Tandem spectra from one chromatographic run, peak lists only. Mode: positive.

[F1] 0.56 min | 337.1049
	88.0431, 6
	122.0559, 5
	135.9632, 5
	140.0703, 5
	222.0761, 5
	226.8770, 5
	231.1417, 6
	233.0261, 5
	247.0480, 8
	284.9927, 5
	303.2278, 5
	310.9653, 6
	318.0023, 5
	337.1063, 100

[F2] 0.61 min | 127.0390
	82.0653, 7
	84.0392, 10
	84.9605, 100
	85.9644, 8
	98.9799, 10
	102.9697, 11
	108.9675, 9
	120.9823, 9
	127.0393, 93

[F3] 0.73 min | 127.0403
	84.9587, 55
	100.9868, 7
	102.9716, 14
	110.0086, 5
	120.9823, 11
	127.0386, 100

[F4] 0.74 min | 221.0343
	87.0433, 7
	117.0607, 8
	152.9638, 8
	157.9944, 8
	158.0960, 14
	159.0654, 7
	176.1072, 100
	177.1300, 9
	180.9461, 8
	193.0028, 7
	195.9509, 9
	198.1152, 7
	198.9660, 7
	219.2119, 9

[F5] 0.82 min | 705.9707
	84.0778, 6
	178.9980, 6
	348.0714, 8
	395.0163, 7
	495.9551, 6
	496.0852, 7
	622.0300, 10
	643.9423, 7
	644.0061, 100
	645.0059, 19
	646.9316, 6
	651.0176, 6
	665.6063, 7
	705.9703, 14

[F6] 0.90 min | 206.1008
	118.0640, 12
	132.0824, 7
	142.0671, 3
	143.0723, 2
	144.0804, 11
	145.0865, 4
	146.0605, 40
	147.0622, 6
	159.0887, 7
	165.1206, 2
	188.0719, 100
	189.0726, 8
	192.0177, 2
	206.0994, 2

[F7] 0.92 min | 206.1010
	117.0586, 2
	118.0643, 10
	130.0644, 4
	132.0797, 7
	142.0631, 5
	143.0688, 4
	144.0798, 13
	146.0604, 60
	159.0905, 8
	160.0950, 3
	188.0056, 3
	188.0705, 100
	189.0740, 17
	206.1049, 2

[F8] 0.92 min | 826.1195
	188.0739, 29
	203.0556, 12
	205.0985, 45
	248.9802, 9
	353.9597, 8
	381.0000, 9
	442.3336, 9
	537.1166, 9
	558.0157, 9
	611.2789, 8
	621.9446, 8
	622.0285, 100
	623.0294, 15
	644.0413, 13

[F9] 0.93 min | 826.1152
	144.0801, 8
	146.0612, 10
	188.0721, 17
	205.0954, 16
	288.9223, 8
	356.8738, 8
	423.4048, 8
	426.9848, 7
	523.8016, 9
	538.6696, 8
	563.8486, 9
	622.0255, 100
	623.0315, 19
	689.0652, 7

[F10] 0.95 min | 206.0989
	115.0556, 3
	118.0643, 7
	130.0643, 2
	132.0820, 4
	143.0752, 3
	144.0803, 4
	145.0829, 2
	146.0600, 32
	147.0602, 2
	159.0912, 10
	160.0922, 1
	170.0615, 2
	188.0706, 100
	189.0729, 13

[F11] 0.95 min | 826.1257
	144.0778, 8
	188.0747, 14
	203.0453, 8
	205.0967, 45
	249.0341, 8
	306.8820, 9
	324.6841, 8
	411.9947, 10
	486.9869, 9
	538.0135, 10
	621.9338, 9
	622.0240, 100
	623.0346, 31
	729.0402, 8

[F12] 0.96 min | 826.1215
	118.0641, 6
	146.0638, 6
	188.0709, 16
	203.0519, 7
	205.0941, 20
	346.1124, 6
	372.0953, 8
	457.8658, 5
	547.5348, 6
	622.0287, 100
	623.0410, 9
	644.0187, 8
	645.9780, 6
	730.6154, 6

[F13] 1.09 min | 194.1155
	84.9579, 10
	135.0446, 21
	136.0483, 10
	137.0101, 6
	152.9465, 6
	159.1080, 9
	164.9914, 7
	171.1122, 12
	190.9798, 9
	194.1161, 100

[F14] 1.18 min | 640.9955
	205.0005, 24
	216.9104, 25
	300.0611, 27
	312.9871, 27
	396.0226, 36
	455.9929, 27
	465.0005, 35
	515.0631, 27
	541.4195, 29
	570.2094, 30
	583.0383, 34
	593.8736, 31
	602.0215, 77
	641.0048, 100

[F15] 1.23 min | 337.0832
	120.0887, 61
	129.0988, 61
	169.0818, 71
	172.9425, 68
	190.9995, 71
	194.0942, 87
	207.0170, 71
	259.1034, 61
	290.9383, 76
	292.9472, 66
	308.9036, 61
	317.9500, 100
	326.8079, 68
	334.2211, 61

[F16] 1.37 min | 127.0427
	80.0435, 5
	84.0437, 7
	84.9588, 100
	85.0138, 5
	88.0132, 10
	102.9485, 6
	102.9677, 10
	109.0672, 8
	120.9779, 7

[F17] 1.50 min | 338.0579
	89.0633, 26
	125.9865, 22
	148.0295, 25
	196.0217, 20
	200.9677, 22
	202.0146, 21
	238.0459, 36
	243.9707, 26
	246.0085, 20
	252.0226, 23
	264.0173, 32
	282.0319, 100
	304.1135, 22
	338.0529, 73

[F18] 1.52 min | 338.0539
	130.9996, 18
	179.0217, 18
	189.0062, 17
	192.9963, 20
	194.9803, 14
	199.9780, 17
	238.0389, 18
	251.9635, 16
	259.0217, 17
	262.0430, 22
	263.0120, 23
	282.0294, 100
	313.9758, 16
	324.3681, 21

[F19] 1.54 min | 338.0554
	109.0285, 18
	116.0005, 15
	172.9726, 19
	185.0093, 19
	189.0038, 19
	220.0337, 14
	263.0086, 20
	266.9479, 14
	271.1569, 19
	274.7513, 19
	282.0290, 100
	283.0408, 32
	290.2105, 16
	338.0594, 52

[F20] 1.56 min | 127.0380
	84.0492, 12
	84.9586, 64
	97.9923, 6
	102.9658, 14
	114.9658, 7
	127.0381, 100

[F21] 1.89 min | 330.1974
	76.8759, 23
	86.0968, 100
	87.0998, 31
	149.0649, 26
	156.0768, 77
	157.0800, 23
	183.1514, 52
	195.0708, 21
	211.1453, 93
	212.1489, 22
	225.1096, 23
	233.0306, 21
	255.1519, 21
	274.1593, 85

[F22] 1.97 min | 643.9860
	205.0961, 38
	212.1418, 30
	239.0514, 33
	265.9030, 35
	311.1909, 37
	394.7674, 29
	475.5723, 31
	515.0260, 34
	518.0143, 31
	525.4771, 31
	546.2915, 29
	570.8057, 35
	622.0382, 44
	641.0068, 100

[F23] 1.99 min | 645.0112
	376.9685, 31
	433.0759, 35
	438.9949, 38
	451.9661, 58
	460.9337, 35
	477.9846, 32
	559.4701, 35
	562.8949, 42
	579.9633, 31
	580.5729, 35
	602.0099, 33
	622.0264, 65
	643.3083, 35
	645.0101, 100

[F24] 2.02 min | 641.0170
	158.8914, 40
	309.9907, 43
	330.2046, 57
	352.1809, 49
	359.2452, 39
	381.9765, 50
	394.9721, 44
	414.9157, 46
	444.4623, 49
	540.6098, 54
	587.7885, 51
	602.0201, 66
	603.0447, 41
	622.0280, 100

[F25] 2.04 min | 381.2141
	111.0719, 9
	156.0777, 11
	188.1302, 100
	189.1304, 9
	195.0990, 9
	196.1164, 9
	244.0359, 10
	258.1656, 11
	260.9607, 12
	274.1605, 12
	279.1028, 10
	300.0439, 9
	338.9314, 9
	372.6787, 10

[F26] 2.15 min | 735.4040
	141.1056, 23
	169.0961, 27
	177.0917, 11
	199.1101, 10
	233.0005, 11
	266.1552, 21
	274.1418, 29
	337.2265, 18
	371.1922, 56
	372.1874, 17
	444.9308, 10
	622.0256, 24
	643.9861, 16
	735.4047, 100

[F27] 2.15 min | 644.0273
	324.9547, 41
	367.1319, 42
	398.1723, 45
	434.7087, 42
	456.9159, 45
	457.9214, 47
	507.7157, 45
	521.2200, 45
	527.9489, 67
	576.1708, 45
	602.0220, 61
	640.6234, 45
	641.0125, 100
	641.4960, 53

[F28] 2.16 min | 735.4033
	141.1062, 11
	169.0955, 31
	266.1485, 53
	274.1407, 33
	337.2195, 16
	365.2134, 17
	371.1895, 71
	440.8814, 10
	492.7071, 11
	545.6399, 12
	566.9796, 9
	622.0287, 23
	664.3654, 9
	735.4066, 100

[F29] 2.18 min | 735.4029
	167.1182, 12
	169.0963, 27
	195.1140, 15
	266.1534, 28
	266.1844, 16
	274.1390, 19
	365.2146, 14
	371.1941, 84
	372.1993, 27
	567.3041, 10
	622.0313, 24
	644.0170, 24
	664.3682, 13
	735.4062, 100

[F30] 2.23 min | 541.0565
	92.0503, 6
	108.0451, 7
	156.0112, 53
	158.0108, 5
	220.9677, 4
	270.9637, 6
	271.0015, 13
	271.0312, 100
	271.1139, 6
	272.0335, 10
	273.0271, 14
	344.9977, 8
	402.0308, 5
	430.0330, 5

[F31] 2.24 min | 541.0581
	156.0117, 93
	242.9442, 5
	263.0718, 5
	268.1630, 5
	271.0316, 100
	272.0370, 18
	273.0321, 17
	295.9873, 5
	345.0089, 5
	347.9619, 6
	364.0197, 5
	373.1942, 6
	415.9383, 6
	469.0088, 6

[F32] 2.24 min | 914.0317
	83.0242, 10
	273.0056, 11
	293.0128, 100
	294.0215, 11
	410.9054, 9
	497.4073, 10
	511.9025, 10
	539.2050, 9
	541.2352, 10
	617.3453, 13
	620.3022, 12
	622.0239, 10
	649.3406, 10
	857.4323, 12

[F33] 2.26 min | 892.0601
	156.0129, 7
	157.0088, 5
	245.9476, 7
	271.0325, 35
	273.0237, 6
	290.9317, 5
	303.1043, 5
	393.9693, 6
	438.0290, 5
	476.0082, 6
	540.0269, 6
	603.9261, 5
	622.0275, 100
	623.0361, 18

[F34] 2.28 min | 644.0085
	271.0349, 5
	380.6902, 6
	392.9315, 9
	424.4623, 5
	460.9513, 6
	498.3247, 5
	499.3996, 5
	540.9552, 6
	551.9146, 5
	563.2563, 5
	598.7321, 5
	640.9938, 11
	642.3211, 6
	644.0109, 100

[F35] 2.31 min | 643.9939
	195.0496, 34
	266.8522, 47
	304.7058, 42
	308.9352, 47
	331.1411, 38
	409.1367, 37
	456.9832, 34
	480.7757, 33
	484.8974, 39
	518.0172, 46
	541.7988, 38
	602.0189, 71
	641.0031, 100
	641.5319, 34

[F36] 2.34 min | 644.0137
	179.0059, 5
	277.1595, 8
	346.1155, 6
	378.4359, 5
	444.1779, 6
	445.9964, 5
	459.9593, 7
	508.0165, 6
	518.3696, 5
	580.9817, 5
	594.0369, 6
	602.0335, 20
	641.0167, 15
	644.0129, 100

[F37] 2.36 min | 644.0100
	117.0014, 9
	131.0838, 14
	293.8895, 6
	309.9724, 8
	327.9321, 6
	380.4108, 8
	430.8925, 7
	452.4422, 7
	460.9635, 7
	477.9915, 7
	507.9415, 6
	592.9835, 6
	602.0242, 13
	644.0070, 100

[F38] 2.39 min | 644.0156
	237.0927, 5
	248.0678, 5
	263.1505, 6
	455.2063, 5
	481.6538, 6
	517.8831, 6
	518.0142, 10
	523.2878, 5
	526.2330, 5
	542.7702, 6
	602.0082, 5
	608.8251, 5
	641.0006, 11
	644.0113, 100

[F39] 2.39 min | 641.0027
	226.9982, 17
	245.0468, 20
	265.9759, 20
	339.2225, 17
	390.4224, 20
	392.8651, 19
	496.8392, 17
	504.9741, 17
	548.4910, 17
	566.5912, 17
	580.0903, 15
	582.0414, 20
	602.0223, 30
	640.9941, 100

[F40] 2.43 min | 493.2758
	162.9212, 7
	169.0170, 7
	198.1581, 10
	210.0978, 7
	214.1938, 9
	265.0854, 13
	288.9972, 13
	311.9236, 8
	382.0438, 8
	383.9019, 7
	417.0803, 9
	426.9455, 8
	431.1313, 8
	493.2822, 100

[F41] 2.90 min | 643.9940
	151.0085, 61
	336.0522, 39
	352.7762, 41
	399.9661, 44
	437.0903, 40
	460.0890, 59
	471.9637, 40
	480.7781, 39
	553.6445, 46
	573.3582, 43
	602.0110, 100
	637.9830, 45
	639.5554, 41
	641.4949, 70

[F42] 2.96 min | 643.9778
	294.0265, 59
	306.9036, 48
	381.7992, 48
	391.8931, 44
	395.3110, 52
	419.9648, 50
	456.0043, 62
	490.5609, 45
	502.9955, 50
	542.6184, 44
	559.1589, 56
	602.0039, 100
	622.0349, 64
	640.9945, 67

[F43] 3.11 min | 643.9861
	128.0416, 34
	316.0181, 49
	340.9728, 35
	373.9300, 41
	462.4614, 36
	467.2212, 34
	490.0661, 50
	564.2568, 39
	574.5991, 42
	602.0093, 35
	620.1755, 36
	640.9996, 38
	641.5049, 100
	641.9794, 41

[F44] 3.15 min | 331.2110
	97.0248, 7
	98.9793, 8
	138.0913, 7
	141.0217, 8
	145.0921, 7
	149.0597, 20
	208.9435, 7
	215.9059, 7
	228.0496, 8
	233.0354, 6
	269.0711, 9
	276.0595, 10
	329.1951, 10
	331.2108, 100

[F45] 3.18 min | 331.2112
	80.9519, 4
	86.0981, 5
	105.0402, 8
	149.0611, 14
	151.0036, 4
	153.0046, 5
	187.1151, 4
	220.9067, 5
	226.9156, 6
	237.9226, 5
	241.9595, 4
	279.0688, 6
	306.9422, 4
	331.2111, 100

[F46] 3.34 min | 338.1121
	98.9784, 85
	107.0848, 60
	136.9228, 55
	138.0533, 60
	199.0180, 62
	209.0818, 95
	235.9257, 88
	247.9354, 58
	258.9330, 55
	283.0869, 55
	291.0978, 53
	297.0306, 80
	309.0946, 53
	331.2128, 100

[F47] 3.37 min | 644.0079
	217.0531, 5
	288.0327, 5
	393.9779, 4
	408.6524, 4
	466.5027, 6
	469.4350, 5
	537.1143, 5
	590.4248, 6
	602.0318, 6
	625.0004, 5
	640.9653, 5
	641.0141, 18
	641.3300, 6
	644.0081, 100

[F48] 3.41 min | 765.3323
	248.9046, 11
	343.1673, 12
	348.9926, 11
	369.1366, 13
	424.8557, 12
	443.1067, 12
	501.3232, 14
	519.1241, 17
	519.1972, 100
	520.1959, 24
	622.0309, 14
	641.2348, 11
	652.3423, 14
	763.3285, 18

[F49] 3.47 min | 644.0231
	232.1423, 36
	292.9665, 35
	320.2341, 36
	329.0449, 38
	330.0643, 35
	346.9854, 37
	379.9431, 35
	411.2126, 36
	548.1716, 35
	557.9211, 36
	602.0219, 100
	622.0306, 47
	640.1253, 36
	640.9994, 57

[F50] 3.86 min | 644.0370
	123.1227, 59
	152.0651, 100
	290.9355, 82
	298.1192, 63
	307.0517, 80
	363.2984, 61
	373.9786, 67
	421.9706, 63
	433.1091, 63
	478.4388, 65
	505.9725, 61
	527.0136, 76
	566.5933, 75
	572.2547, 63

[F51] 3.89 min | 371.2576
	216.9822, 53
	272.9498, 45
	297.7191, 49
	329.7390, 42
	329.9251, 45
	338.6545, 44
	339.0117, 42
	348.7039, 47
	348.7352, 43
	349.0020, 61
	353.2423, 100
	355.2616, 56
	369.2009, 55
	369.3494, 73

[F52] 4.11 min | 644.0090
	186.0836, 7
	235.1166, 7
	310.9717, 7
	337.2492, 8
	352.1316, 7
	402.9931, 10
	421.0293, 9
	508.8083, 7
	551.7032, 8
	595.6869, 8
	600.0336, 10
	602.0399, 15
	622.4038, 7
	644.0134, 100

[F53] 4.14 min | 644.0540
	159.0195, 57
	223.1338, 65
	244.0875, 57
	245.9319, 49
	391.0910, 55
	400.1135, 76
	420.9876, 65
	473.0867, 59
	474.8629, 67
	493.8214, 55
	563.0082, 71
	572.1014, 63
	578.0943, 57
	641.0074, 100

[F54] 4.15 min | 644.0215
	197.0715, 73
	271.9699, 59
	272.9441, 67
	279.9920, 65
	311.9244, 63
	327.1984, 63
	383.0911, 63
	397.9564, 63
	419.8984, 65
	472.7025, 59
	602.0253, 100
	602.1693, 65
	608.4209, 59
	641.3293, 61

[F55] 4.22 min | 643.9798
	132.9631, 81
	376.9676, 83
	393.9259, 94
	406.4308, 78
	416.9338, 89
	438.9594, 81
	470.9364, 92
	500.3717, 81
	503.4864, 78
	526.0961, 78
	526.7426, 78
	599.0628, 100
	620.2482, 78
	621.5550, 100

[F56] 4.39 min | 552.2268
	263.0936, 10
	357.2757, 12
	385.9128, 13
	395.2194, 32
	396.2334, 12
	413.2342, 34
	431.2445, 23
	493.1947, 25
	511.1663, 11
	511.2033, 54
	512.2025, 12
	529.2191, 100
	530.2133, 23
	531.2183, 16

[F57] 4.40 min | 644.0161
	118.9980, 12
	263.0862, 10
	275.0365, 10
	285.9109, 11
	332.0052, 10
	345.9556, 12
	352.0698, 10
	438.9984, 10
	484.9261, 10
	508.9568, 12
	557.1386, 11
	599.4559, 10
	602.0455, 11
	644.0140, 100

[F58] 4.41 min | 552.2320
	251.0977, 12
	358.6833, 10
	395.2334, 37
	413.2398, 49
	431.2432, 21
	449.2580, 12
	493.1943, 37
	494.2053, 14
	511.2027, 35
	512.2030, 13
	529.2173, 100
	530.2148, 28
	530.5942, 11
	531.2063, 15

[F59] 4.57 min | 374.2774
	95.0844, 4
	145.0994, 6
	159.1159, 6
	199.1483, 3
	213.1667, 4
	227.1432, 5
	227.1817, 5
	239.1803, 14
	254.2033, 6
	337.2540, 6
	355.2635, 100
	356.2691, 20
	357.2719, 8
	374.2793, 6

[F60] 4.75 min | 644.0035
	168.0341, 12
	213.0371, 9
	287.0504, 10
	290.9289, 12
	365.2085, 11
	435.0093, 10
	439.2628, 9
	502.5753, 10
	530.6374, 11
	543.1150, 11
	585.0751, 11
	602.0096, 11
	624.0364, 13
	644.0098, 100

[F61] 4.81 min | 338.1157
	91.0325, 74
	117.9974, 62
	131.0046, 74
	145.0053, 79
	213.0105, 74
	228.9937, 76
	274.7674, 76
	277.1440, 94
	282.9920, 65
	287.0111, 88
	310.8785, 68
	317.1948, 88
	321.2111, 68
	331.2060, 100

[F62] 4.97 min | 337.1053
	145.0423, 5
	176.0056, 5
	196.9596, 5
	212.0089, 4
	219.0195, 4
	230.0122, 7
	245.0438, 5
	263.0651, 4
	265.1381, 5
	273.0045, 10
	315.1536, 4
	331.2135, 6
	335.2122, 5
	337.1067, 100

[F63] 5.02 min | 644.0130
	140.0289, 10
	254.0157, 8
	267.9477, 7
	281.0900, 9
	327.0145, 7
	333.1367, 8
	362.2351, 9
	368.9031, 8
	420.9880, 8
	437.8482, 8
	487.2353, 7
	520.3114, 8
	619.1561, 8
	644.0117, 100

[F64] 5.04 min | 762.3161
	140.0635, 7
	179.9993, 6
	211.1245, 7
	225.1048, 6
	299.1395, 100
	300.1395, 13
	437.1982, 13
	475.0489, 7
	475.1688, 68
	476.1668, 15
	477.1747, 9
	583.2677, 6
	709.9501, 11
	759.2852, 8

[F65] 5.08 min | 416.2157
	103.0523, 8
	116.0603, 9
	117.0664, 6
	119.0835, 100
	120.0883, 13
	133.0704, 8
	135.0830, 7
	136.9271, 8
	177.0082, 7
	227.1328, 6
	246.0722, 6
	281.1429, 13
	285.0318, 6
	318.9305, 6

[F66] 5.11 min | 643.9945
	132.9272, 27
	152.0222, 27
	200.0263, 30
	218.8759, 30
	304.9317, 43
	314.1826, 25
	340.9642, 41
	371.0152, 37
	373.9597, 35
	445.2000, 30
	459.0988, 31
	499.9191, 32
	601.9471, 27
	641.0011, 100

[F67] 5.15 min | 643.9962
	84.0781, 65
	154.9417, 72
	217.0124, 75
	361.0489, 100
	366.3649, 65
	371.0457, 88
	395.2249, 70
	444.0327, 65
	506.6606, 80
	516.9531, 75
	517.6305, 68
	549.9501, 72
	566.0142, 80
	593.8487, 90

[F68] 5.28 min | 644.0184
	223.9703, 7
	232.1198, 7
	312.0645, 9
	316.9444, 7
	337.9590, 7
	346.0027, 6
	406.0810, 9
	433.1335, 6
	503.2807, 6
	515.3863, 6
	581.0573, 7
	601.3603, 7
	609.0011, 10
	644.0093, 100

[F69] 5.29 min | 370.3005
	85.0269, 17
	157.0508, 8
	177.0188, 8
	186.0965, 11
	247.9304, 17
	268.2655, 24
	293.8575, 12
	298.1716, 9
	305.3100, 10
	325.9635, 9
	349.0104, 17
	353.3221, 8
	360.0166, 15
	370.2957, 100

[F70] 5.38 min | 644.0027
	330.9815, 74
	336.0567, 82
	359.2581, 67
	392.0937, 67
	408.9385, 82
	470.2943, 72
	515.0236, 72
	520.9727, 100
	562.4725, 67
	576.7654, 82
	580.4949, 67
	617.1343, 85
	624.0078, 74
	638.6909, 79

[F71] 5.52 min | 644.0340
	97.0236, 97
	143.0834, 76
	240.9448, 85
	285.0555, 74
	323.0241, 100
	334.2696, 74
	355.0853, 74
	370.8490, 79
	376.9438, 74
	406.0002, 82
	508.2529, 82
	583.3720, 88
	589.0423, 76
	622.0355, 79

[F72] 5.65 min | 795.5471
	144.9907, 8
	177.9552, 11
	218.1521, 10
	339.2966, 9
	348.0689, 9
	410.9996, 11
	449.9205, 8
	461.8343, 8
	560.1838, 9
	618.9535, 8
	622.0247, 11
	683.5101, 9
	750.2653, 8
	795.5413, 100

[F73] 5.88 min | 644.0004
	136.9179, 57
	243.0262, 61
	251.0355, 57
	285.0711, 100
	300.0318, 86
	486.6550, 73
	503.4499, 64
	525.7696, 73
	537.2994, 75
	565.9505, 73
	572.0244, 61
	612.3428, 57
	619.0113, 57
	623.0662, 64

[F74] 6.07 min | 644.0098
	109.0331, 6
	136.9236, 11
	173.0214, 11
	223.0433, 7
	309.0236, 8
	317.0724, 6
	337.1185, 8
	347.0204, 6
	475.1951, 8
	489.1321, 6
	509.4435, 7
	568.0303, 7
	573.4993, 9
	644.0134, 100

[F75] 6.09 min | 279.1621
	86.9758, 10
	111.1123, 9
	123.1246, 8
	149.0233, 100
	149.0549, 9
	150.0288, 15
	151.0299, 8
	154.9380, 7
	163.9797, 9
	166.0581, 7
	196.9906, 7
	229.9175, 11
	229.9411, 6
	233.9857, 8

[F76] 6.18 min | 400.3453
	83.0834, 12
	85.0265, 17
	136.9321, 9
	145.1030, 10
	146.0804, 11
	192.8866, 9
	198.9715, 9
	293.2657, 9
	341.2708, 11
	355.2241, 9
	377.0042, 19
	380.2562, 10
	387.0021, 13
	400.3429, 100

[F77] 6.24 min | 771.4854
	86.1002, 8
	89.0592, 7
	104.1056, 8
	149.1344, 9
	273.2252, 10
	311.1858, 7
	334.8777, 10
	452.2078, 7
	476.5447, 8
	531.5125, 8
	602.0460, 8
	689.9986, 10
	747.9717, 9
	771.4919, 100

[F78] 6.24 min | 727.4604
	104.1061, 4
	150.0979, 4
	277.1539, 3
	310.3141, 3
	340.1833, 4
	372.9857, 4
	458.0316, 4
	480.7144, 4
	505.1396, 3
	515.8165, 4
	555.5819, 3
	572.8455, 5
	725.0696, 3
	727.4631, 100

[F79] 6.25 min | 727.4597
	104.1002, 3
	215.0853, 3
	268.9273, 3
	272.1605, 3
	488.6510, 4
	498.3698, 3
	502.0073, 5
	543.4860, 3
	592.2606, 3
	641.3398, 5
	641.4651, 3
	657.3977, 3
	716.0834, 3
	727.4587, 100

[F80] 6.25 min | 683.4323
	104.1060, 3
	198.9837, 3
	208.9291, 3
	228.1304, 3
	274.9054, 3
	333.0117, 3
	346.6501, 3
	369.0374, 3
	446.2509, 3
	525.2722, 3
	597.3245, 11
	615.2728, 3
	681.6755, 4
	683.4337, 100

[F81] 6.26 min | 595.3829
	240.8831, 11
	251.1830, 9
	268.0090, 11
	269.0189, 8
	325.0649, 9
	339.2855, 10
	344.9687, 10
	354.0366, 8
	355.1057, 7
	393.1377, 10
	436.2490, 8
	506.2203, 9
	509.2667, 11
	595.3828, 100

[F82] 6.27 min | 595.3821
	104.1088, 4
	223.0520, 3
	243.1221, 5
	301.1657, 3
	303.1902, 4
	437.7485, 3
	441.1600, 3
	463.7261, 4
	469.2332, 3
	509.2738, 10
	510.2850, 3
	537.0277, 3
	580.2847, 3
	595.3834, 100

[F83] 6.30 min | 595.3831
	139.0753, 3
	184.0743, 3
	195.9465, 3
	242.2896, 4
	283.0161, 8
	331.2206, 3
	337.1110, 3
	339.2661, 3
	433.2024, 5
	444.2740, 3
	446.2241, 5
	516.5135, 3
	572.6385, 3
	595.3818, 100

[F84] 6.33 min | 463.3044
	189.0324, 4
	282.2582, 4
	292.3004, 7
	302.6805, 4
	304.1720, 5
	315.6581, 5
	339.2195, 4
	345.2413, 6
	357.2345, 7
	366.1494, 6
	402.7995, 5
	424.3224, 6
	460.2608, 5
	463.3011, 100

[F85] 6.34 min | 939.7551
	321.2109, 10
	339.2216, 41
	340.2233, 8
	345.2366, 6
	357.2316, 39
	358.2374, 9
	359.2414, 2
	375.2425, 19
	376.2442, 4
	639.4879, 100
	640.4918, 38
	641.4890, 8
	642.4943, 2
	643.4832, 1

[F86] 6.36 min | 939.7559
	294.1357, 5
	339.0840, 5
	339.2214, 39
	340.2221, 5
	345.2467, 6
	357.2318, 42
	358.2334, 5
	375.2440, 29
	584.2529, 4
	639.4901, 100
	640.4885, 40
	641.4945, 13
	663.7162, 5
	896.4603, 4

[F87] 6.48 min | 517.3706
	89.1068, 8
	100.9860, 8
	104.1110, 12
	302.9084, 10
	334.3374, 10
	345.2118, 10
	375.2088, 7
	388.0211, 7
	413.1706, 8
	451.1292, 7
	486.5177, 7
	487.8297, 9
	500.3146, 8
	517.3734, 100

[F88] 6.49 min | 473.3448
	82.0343, 7
	173.0236, 6
	252.1065, 6
	291.2303, 7
	299.2488, 7
	300.2498, 6
	307.1899, 5
	355.2249, 9
	385.8004, 10
	398.1227, 9
	406.9440, 8
	422.0584, 10
	471.3343, 7
	473.3481, 100

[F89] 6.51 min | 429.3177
	85.0276, 12
	86.0949, 6
	99.0784, 7
	195.0659, 6
	259.1069, 6
	261.1406, 7
	275.2723, 6
	344.9850, 6
	371.1975, 9
	372.1721, 7
	411.2806, 8
	426.3593, 13
	427.3586, 17
	429.3198, 100

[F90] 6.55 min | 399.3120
	85.0279, 11
	123.1183, 7
	187.9709, 9
	237.9692, 7
	239.0217, 9
	310.2862, 8
	330.8617, 9
	355.1120, 9
	360.7558, 9
	367.0094, 9
	378.0062, 9
	380.3141, 11
	387.0135, 13
	399.3086, 100

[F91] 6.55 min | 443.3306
	117.0906, 100
	157.0700, 60
	160.9641, 52
	181.0961, 73
	226.9471, 46
	260.7879, 46
	286.1379, 62
	313.0323, 46
	392.0614, 94
	410.7328, 60
	421.8469, 62
	425.9665, 46
	441.2861, 58
	441.3648, 69

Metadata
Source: Homo sapiens
Mass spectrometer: impact
Preparation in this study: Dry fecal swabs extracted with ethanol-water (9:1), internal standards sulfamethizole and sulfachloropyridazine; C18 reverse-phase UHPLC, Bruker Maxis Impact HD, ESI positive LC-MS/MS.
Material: feces
Extract: ethanol-water (9:1)
Clinical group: healthy
Time: day 24
Method: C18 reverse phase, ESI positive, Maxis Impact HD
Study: Malawi Legume Study
Tags: Stool, metabolomics
